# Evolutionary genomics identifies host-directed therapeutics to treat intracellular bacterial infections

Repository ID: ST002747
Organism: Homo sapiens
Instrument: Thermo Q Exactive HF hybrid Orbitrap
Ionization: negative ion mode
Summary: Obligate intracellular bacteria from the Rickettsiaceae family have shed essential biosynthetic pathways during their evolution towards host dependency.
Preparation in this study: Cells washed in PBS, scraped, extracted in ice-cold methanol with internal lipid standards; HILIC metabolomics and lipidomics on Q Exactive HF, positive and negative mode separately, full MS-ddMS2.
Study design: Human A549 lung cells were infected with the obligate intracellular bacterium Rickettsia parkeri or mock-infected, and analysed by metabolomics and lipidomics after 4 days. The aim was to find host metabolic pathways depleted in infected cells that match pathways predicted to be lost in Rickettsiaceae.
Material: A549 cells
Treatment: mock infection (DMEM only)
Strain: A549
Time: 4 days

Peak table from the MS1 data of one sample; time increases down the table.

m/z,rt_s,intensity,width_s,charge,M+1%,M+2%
630.425,420,1.5e5,4,-,-,-
780.286,420,1.4e5,2,-,-,-
159.845,420,1.2e5,4,-,-,-
184.868,420,2.2e5,5,-,-,-
178.051,420,2.2e5,7,-,-,-
201.854,420,1.3e5,11,-,-,-
64.456,420,1.3e5,6,-,-,-
199.756,421,3.6e5,4,-,-,-
113.008,421,2.1e5,11,-,-,-
162.879,421,1.8e5,6,-,-,-
167.837,421,1.6e5,5,-,-,-
285.814,421,1.6e5,8,-,-,-
267.848,421,3.9e5,4,-,-,-
260.816,421,3.8e5,6,-,-,-
315.833,421,3.0e5,5,-,-,-
317.830,421,2.3e5,4,-,-,-
137.024,421,2.1e5,14,-,-,-
82.986,421,1.4e5,8,-,-,-
258.819,422,1.2e6,6,-,-,-
219.845,422,1.2e6,6,-,-,-
253.827,422,1.1e6,6,-,-,-
197.759,422,1.1e6,4,-,-,-
221.842,422,6.3e5,6,-,-,-
301.863,422,3.4e5,4,-,-,-
63.956,422,1.9e5,6,-,-,-
64.455,422,1.8e5,6,-,-,-
220.853,422,1.6e5,5,-,-,-
223.839,422,1.3e5,6,-,-,-
63.957,422,1.2e5,7,-,-,-
184.876,422,1.1e5,2,-,-,-
220.845,422,1.1e5,3,-,-,-
126.905,422,1.0e6,30,-,-,-
261.813,422,9.3e5,6,-,-,-
297.869,422,9.0e5,4,-,-,-
265.851,422,5.2e5,5,-,-,-
261.892,422,4.6e5,4,-,-,-
263.889,422,3.3e5,5,-,-,-
243.062,422,1.7e5,4,-,-,-
169.834,422,1.6e5,5,-,-,-
298.807,422,1.5e5,15,-,-,-
121.029,422,1.2e5,11,-,-,-
130.087,422,1.2e5,3,-,-,-
133.067,422,1.0e5,13,-,-,-
299.866,422,8.0e5,5,-,-,-
195.758,422,6.3e5,8,-,-,-
283.817,422,1.5e5,6,-,-,-
215.868,423,1.2e6,15,-,-,-
87.009,423,9.7e5,32,-,-,-
217.865,423,7.6e5,14,-,-,-
122.894,423,1.9e5,9,-,-,-
219.862,423,1.7e5,3,-,-,-
197.791,423,1.4e5,4,-,-,-
203.844,423,7.6e5,7,-,-,-
161.850,423,6.2e5,7,-,-,-
163.847,423,5.8e5,7,-,-,-
211.831,423,4.3e5,7,-,-,-
142.051,423,1.9e5,11,-,-,-
205.784,423,1.5e5,5,-,-,-
212.075,424,2.8e5,18,-,-,-
197.858,424,1.1e6,7,-,-,-
195.861,424,8.8e5,6,-,-,-
179.840,425,9.6e5,9,-,-,-
125.873,425,7.8e5,8,-,-,-
187.038,425,2.6e5,3,-,-,-
206.840,425,2.1e5,6,-,-,-
197.755,425,9.3e5,6,-,-,-
181.837,425,8.6e5,8,-,-,-
127.870,425,4.8e5,7,-,-,-
183.834,425,3.1e5,8,-,-,-
199.794,425,2.8e5,7,-,-,-
159.860,425,2.4e5,3,-,-,-
165.844,425,1.8e5,5,-,-,-
112.896,425,1.7e5,3,-,-,-
197.067,425,1.5e5,2,-,-,-
151.061,425,1.5e5,2,-,-,-
177.845,425,1.5e5,9,-,-,-
207.784,425,1.4e5,3,-,-,-
189.035,425,1.1e5,2,-,-,-
170.902,425,2.2e5,8,-,-,-
239.827,425,1.2e5,4,-,-,-
129.867,425,1.0e5,8,-,-,-
208.837,426,1.9e5,8,-,-,-
80.989,426,1.2e5,5,-,-,-
207.893,426,1.2e5,4,-,-,-
434.580,426,2.2e5,4,-,-,-
441.681,426,2.1e5,4,-,-,-
432.582,426,2.0e5,4,-,-,-
436.576,426,1.6e5,4,-,-,-
437.687,426,1.3e5,3,-,-,-
413.650,426,1.2e5,3,-,-,-
411.653,426,1.2e5,3,-,-,-
443.678,427,1.7e5,4,-,-,-
260.816,427,2.9e5,18,-,-,-
160.879,427,2.9e5,9,-,-,-
162.876,427,2.5e5,9,-,-,-
91.019,427,2.3e5,10,-,-,-
199.873,427,2.2e5,5,-,-,-
233.155,428,2.6e5,29,-,-,-
90.987,428,2.3e5,9,-,-,-
129.056,428,2.1e5,22,-,-,-
439.684,428,1.8e5,4,-,-,-
201.871,428,1.5e5,5,-,-,-
93.008,428,1.5e5,29,-,-,-
162.831,428,1.8e5,4,-,-,-
220.853,428,1.1e5,15,-,-,-
112.963,428,1.8e5,16,-,-,-
255.749,429,1.4e5,9,-,-,-
257.745,429,1.3e5,11,-,-,-
75.009,429,7.1e5,28,-,-,-
197.861,429,4.8e5,3,-,-,-
195.863,429,4.0e5,4,-,-,-
199.859,429,2.2e5,2,-,-,-
228.070,429,1.2e5,22,-,-,-
255.900,429,1.1e5,5,-,-,-
297.869,430,9.3e5,13,1,8,101
263.889,430,3.9e5,12,-,-,-
294.851,430,1.2e5,3,-,-,-
265.886,430,1.1e5,13,-,-,-
219.845,430,7.8e5,20,-,-,-
240.104,430,6.8e5,3,1,18,-
261.892,430,6.6e5,11,-,-,-
160.805,430,4.5e5,5,-,-,-
132.012,430,3.4e5,5,-,-,-
301.863,430,3.1e5,11,-,-,-
195.859,430,2.9e5,3,-,-,-
160.834,430,2.4e5,3,-,-,-
292.854,430,1.2e5,4,-,-,-
292.926,430,1.2e5,2,-,-,-
252.994,430,1.1e5,3,-,-,-
235.926,431,2.7e5,28,-,-,-
276.018,431,2.1e5,3,-,-,-
265.989,431,2.1e5,3,-,-,-
257.885,431,1.4e5,5,-,-,-
164.799,431,1.0e5,10,-,-,-
187.038,431,7.1e5,3,-,-,-
318.061,431,5.4e5,3,-,-,-
189.035,431,2.4e5,3,-,-,-
130.087,431,2.3e5,4,-,-,-
197.067,431,2.0e5,4,-,-,-
282.084,432,8.0e5,3,1,11,-
151.061,432,2.9e5,4,-,-,-
320.058,432,1.8e5,3,-,-,-
162.077,433,1.1e5,2,-,-,-
267.848,433,4.6e5,20,-,-,-
197.755,433,3.5e5,3,-,-,-
123.902,433,3.1e5,21,-,-,-
195.759,433,2.9e5,5,-,-,-
160.834,433,2.6e5,11,-,-,-
128.878,434,2.9e5,20,-,-,-
122.025,434,1.1e5,3,-,-,-
146.938,434,6.1e5,22,-,-,-
221.842,434,5.4e5,20,-,-,-
197.856,434,3.3e5,7,-,-,-
144.066,434,1.9e5,20,-,-,-
225.897,434,1.4e5,18,-,-,-
257.741,434,1.3e5,6,-,-,-
192.929,434,1.0e5,25,-,-,-
162.877,435,4.4e5,8,-,-,-
247.112,435,3.3e5,4,-,-,-
195.860,435,3.0e5,3,-,-,-
164.874,435,1.7e5,14,-,-,-
255.896,435,1.4e5,12,-,-,-
269.845,435,1.1e5,18,-,-,-
265.851,435,7.7e5,19,-,-,-
180.900,435,7.0e5,22,-,-,-
162.831,435,2.3e5,7,-,-,-
125.900,435,1.6e5,10,-,-,-
188.933,435,1.3e5,17,-,-,-
223.839,435,1.2e5,15,-,-,-
172.868,435,5.9e5,21,-,-,-
215.140,435,4.0e5,3,-,-,-
235.109,435,1.2e5,3,-,-,-
162.803,436,3.3e5,4,-,-,-
382.940,437,1.6e5,3,-,-,-
160.804,437,5.5e5,5,-,-,-
285.094,437,5.2e5,4,-,-,-
346.963,437,3.5e5,2,-,-,-
320.075,437,2.9e5,4,-,-,-
348.960,437,2.2e5,2,-,-,-
138.860,437,1.7e5,15,-,-,-
384.937,437,1.7e5,2,-,-,-
311.994,437,1.3e5,3,-,-,-
64.519,437,1.2e5,3,-,-,-
160.829,437,1.0e5,5,-,-,-
336.091,438,4.1e5,3,-,-,-
322.023,438,1.3e5,3,-,-,-
161.842,438,8.0e5,19,-,-,-
165.836,438,2.8e5,17,-,-,-
160.850,438,2.8e5,16,-,-,-
182.896,438,2.4e5,20,-,-,-
162.847,438,2.6e5,17,-,-,-
102.949,439,1.3e5,18,-,-,-
136.910,439,2.9e5,21,-,-,-
224.839,439,1.2e5,9,-,-,-
170.871,440,9.1e5,21,-,-,-
315.833,440,2.6e5,18,-,-,-
222.842,440,2.1e5,16,-,-,-
164.797,440,1.7e5,9,-,-,-
197.861,440,1.7e5,6,-,-,-
141.868,440,1.4e5,13,-,-,-
